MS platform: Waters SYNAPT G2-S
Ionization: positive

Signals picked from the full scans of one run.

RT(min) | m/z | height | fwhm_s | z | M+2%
14.23 | 326.218 | 5.3e2 | 24 | - | -
14.25 | 706.533 | 9.3e2 | 34 | - | -
14.25 | 182.185 | 9.0e2 | 29 | - | -
14.25 | 228.265 | 6.3e2 | 28 | - | -
14.25 | 458.284 | 5.5e2 | 31 | - | -
14.25 | 684.601 | 5.2e2 | 42 | - | -
14.25 | 721.545 | 5.0e2 | 16 | - | -
14.25 | 698.617 | 4.8e2 | 24 | - | -
14.29 | 691.514 | 1.8e3 | 35 | - | -
14.29 | 719.547 | 1.7e3 | 35 | - | -
14.29 | 677.499 | 7.7e2 | 16 | 1 | -
14.29 | 635.508 | 7.4e2 | 37 | 2 | -
14.29 | 717.530 | 5.4e2 | 20 | 1 | -
14.29 | 216.833 | 4.9e2 | 18 | - | -
14.34 | 391.347 | 1.9e3 | 7 | - | -
14.38 | 705.531 | 2.1e3 | 35 | - | -
14.38 | 599.463 | 5.0e2 | 11 | - | -
14.38 | 146.992 | 4.8e2 | 29 | - | -
14.40 | 733.563 | 1.2e3 | 9 | - | -
14.40 | 947.773 | 1.1e3 | 29 | 1 | 29
14.40 | 122.918 | 1.1e3 | 15 | - | -
14.40 | 761.602 | 9.6e2 | 24 | 1 | -
14.40 | 229.139 | 5.9e2 | 41 | - | -
14.40 | 106.943 | 5.3e2 | 16 | - | -
14.40 | 469.361 | 4.7e2 | 38 | - | -
14.40 | 451.181 | 4.6e2 | 65 | - | -
14.42 | 522.611 | 2.5e3 | 16 | 1 | -
14.42 | 839.321 | 1.4e3 | 48 | 1 | -
14.42 | 747.582 | 8.8e2 | 57 | 1 | -
14.42 | 692.518 | 8.6e2 | 18 | 1 | -
14.42 | 931.797 | 6.5e2 | 18 | - | -
14.42 | 613.076 | 6.2e2 | 17 | - | -
14.42 | 693.554 | 6.1e2 | 29 | 2 | -
14.42 | 395.207 | 5.9e2 | 13 | - | -
14.42 | 675.541 | 5.7e2 | 75 | - | -
14.42 | 394.879 | 4.9e2 | 13 | - | -
14.45 | 258.897 | 8.4e2 | 15 | - | -
14.45 | 684.230 | 6.9e2 | 31 | - | -
14.45 | 111.072 | 6.6e2 | 22 | - | -
14.45 | 707.538 | 6.1e2 | 29 | - | -
14.45 | 90.969 | 6.1e2 | 13 | - | -
14.45 | 905.759 | 4.9e2 | 21 | - | -
14.45 | 621.396 | 4.8e2 | 18 | - | -
14.47 | 752.615 | 2.2e3 | 13 | 1 | -
14.47 | 105.947 | 6.5e2 | 33 | - | -
14.47 | 83.053 | 5.3e2 | 116 | - | -
14.47 | 273.167 | 4.8e2 | 25 | - | -
14.50 | 194.112 | 6.3e2 | 17 | - | -
14.50 | 658.500 | 4.9e2 | 17 | - | -
14.50 | 165.072 | 4.8e2 | 15 | - | -
14.55 | 155.123 | 3.8e3 | 10 | - | -
14.55 | 338.344 | 2.9e3 | 9 | 1 | -
14.55 | 114.095 | 1.0e3 | 11 | - | -
14.55 | 189.109 | 7.9e2 | 15 | - | -
14.55 | 206.100 | 5.0e2 | 8 | - | -
14.55 | 138.059 | 4.7e2 | 12 | - | -
14.59 | 98.954 | 2.8e4 | 9 | - | -
14.59 | 139.982 | 1.7e4 | 11 | - | -
14.59 | 100.950 | 9.0e3 | 11 | - | -
14.59 | 141.977 | 6.4e3 | 11 | 1 | 16
14.59 | 453.794 | 5.1e3 | 9 | - | -
14.59 | 124.958 | 4.3e3 | 11 | - | -
14.59 | 90.500 | 2.5e3 | 9 | - | -
14.59 | 115.957 | 2.4e3 | 11 | - | -
14.59 | 126.953 | 2.1e3 | 9 | - | -
14.59 | 165.985 | 2.0e3 | 11 | - | -
14.59 | 99.962 | 2.0e3 | 11 | - | -
14.59 | 99.505 | 1.6e3 | 11 | - | -
14.59 | 91.498 | 1.2e3 | 6 | - | -
14.59 | 78.992 | 1.2e3 | 9 | - | -
14.59 | 102.947 | 1.2e3 | 11 | - | -
14.59 | 143.953 | 1.2e3 | 11 | - | -
14.59 | 122.957 | 1.1e3 | 20 | - | -
14.59 | 101.957 | 1.1e3 | 11 | - | -
14.59 | 117.953 | 9.7e2 | 11 | - | -
14.59 | 243.883 | 7.3e2 | 13 | - | -
14.59 | 167.981 | 6.7e2 | 8 | - | -
14.59 | 218.136 | 6.4e2 | 21 | - | -
14.59 | 112.960 | 5.9e2 | 6 | - | -
14.59 | 110.002 | 5.5e2 | 10 | - | -
14.59 | 70.984 | 5.2e2 | 9 | - | -
14.59 | 99.952 | 4.9e2 | 17 | - | -
14.59 | 178.129 | 4.6e2 | 8 | - | -
14.59 | 183.111 | 4.6e2 | 8 | - | -
14.62 | 84.953 | 1.8e4 | 6 | - | -
14.62 | 232.888 | 5.5e3 | 8 | - | -
14.62 | 230.887 | 3.8e3 | 8 | - | -
14.62 | 125.980 | 3.3e3 | 6 | - | -
14.62 | 140.989 | 1.7e3 | 11 | - | -
14.62 | 184.880 | 1.6e3 | 13 | - | -
14.62 | 156.884 | 8.2e2 | 11 | - | -
14.62 | 186.998 | 7.9e2 | 6 | - | -
14.62 | 97.984 | 7.9e2 | 6 | - | -
14.62 | 96.965 | 5.6e2 | 8 | - | -
14.65 | 93.967 | 4.7e2 | 14 | - | -
14.69 | 92.959 | 6.7e2 | 12 | - | -
14.72 | 102.006 | 6.9e2 | 20 | - | -
14.85 | 131.923 | 1.0e3 | 13 | - | -
14.88 | 101.943 | 1.9e3 | 8 | - | -
